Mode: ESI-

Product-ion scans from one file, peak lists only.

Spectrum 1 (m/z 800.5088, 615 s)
800.5090 = 100

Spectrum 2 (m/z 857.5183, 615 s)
857.5185 = 100

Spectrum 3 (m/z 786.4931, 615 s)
782.4982 = 21, 786.4932 = 100

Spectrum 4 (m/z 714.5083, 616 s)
714.5082 = 100

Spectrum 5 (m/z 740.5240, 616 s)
740.5242 = 100

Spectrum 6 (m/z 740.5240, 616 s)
217.1444 = 11, 279.2329 = 87, 281.2485 = 97, 680.4526 = 10, 740.5303 = 100

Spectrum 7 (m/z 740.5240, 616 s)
217.1446 = 24, 279.2332 = 82, 281.2487 = 100, 740.5302 = 94

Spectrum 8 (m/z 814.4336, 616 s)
99.9257 = 17, 100.9336 = 5, 112.9856 = 100, 113.9888 = 2, 114.9340 = 3, 115.9207 = 41,
116.9284 = 56, 117.9286 = 6, 118.8996 = 4, 134.8946 = 37, 135.8947 = 4, 136.8916 = 12,
139.0018 = 3, 144.9234 = 7, 150.8895 = 6, 265.1479 = 3, 671.4663 = 39, 672.4697 = 17,
673.4794 = 9, 674.4846 = 3, 695.4659 = 7, 696.4693 = 3, 697.4815 = 8, 698.4849 = 4,
711.4612 = 4, 714.5084 = 26, 715.5119 = 11, 716.5190 = 4, 727.4561 = 3, 740.5235 = 3,
742.5028 = 5, 743.5068 = 2, 754.5032 = 7, 755.5071 = 4, 770.4988 = 4, 782.4973 = 3

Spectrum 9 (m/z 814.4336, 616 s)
78.9589 = 100, 99.9258 = 27, 196.8950 = 36, 279.2329 = 24, 814.4320 = 58

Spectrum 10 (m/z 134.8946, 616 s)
99.9259 = 7, 134.8948 = 100

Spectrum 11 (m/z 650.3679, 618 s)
650.3681 = 100

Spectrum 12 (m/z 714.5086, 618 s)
255.2332 = 37, 279.2331 = 100, 280.2365 = 13, 714.5021 = 85

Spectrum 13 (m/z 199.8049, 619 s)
162.8392 = 44, 164.8362 = 39, 199.8053 = 100

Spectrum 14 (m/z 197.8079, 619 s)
160.8423 = 25, 162.8393 = 66, 197.8082 = 100

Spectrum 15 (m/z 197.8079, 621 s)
193.8152 = 5, 195.8108 = 82, 197.8077 = 100

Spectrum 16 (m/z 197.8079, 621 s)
160.8422 = 35, 162.8392 = 100, 197.8081 = 49

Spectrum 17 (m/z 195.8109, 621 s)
160.8423 = 100, 195.8111 = 39

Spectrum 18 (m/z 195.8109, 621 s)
160.8423 = 100, 195.8111 = 40

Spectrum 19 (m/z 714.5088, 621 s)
255.2332 = 20, 256.2367 = 3, 279.2331 = 54, 280.2365 = 9, 714.4999 = 100

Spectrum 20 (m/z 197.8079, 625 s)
160.8423 = 37, 162.8393 = 100, 197.8081 = 50

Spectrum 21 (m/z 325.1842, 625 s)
183.0120 = 4, 325.1847 = 100

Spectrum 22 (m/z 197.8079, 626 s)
160.8422 = 28, 162.8392 = 67, 197.8081 = 100

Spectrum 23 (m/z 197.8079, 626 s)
160.8423 = 25, 162.8393 = 66, 197.8082 = 100

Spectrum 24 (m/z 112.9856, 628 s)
68.9955 = 100

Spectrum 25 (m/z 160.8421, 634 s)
116.9287 = 6, 160.8423 = 100

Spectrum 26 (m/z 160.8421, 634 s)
116.9287 = 20, 160.8423 = 100

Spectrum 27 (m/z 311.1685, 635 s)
174.9562 = 14, 311.1688 = 100

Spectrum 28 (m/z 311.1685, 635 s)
174.9563 = 24, 311.1688 = 100

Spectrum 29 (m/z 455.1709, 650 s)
367.1917 = 100

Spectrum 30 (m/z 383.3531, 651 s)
337.3477 = 16, 383.3536 = 100
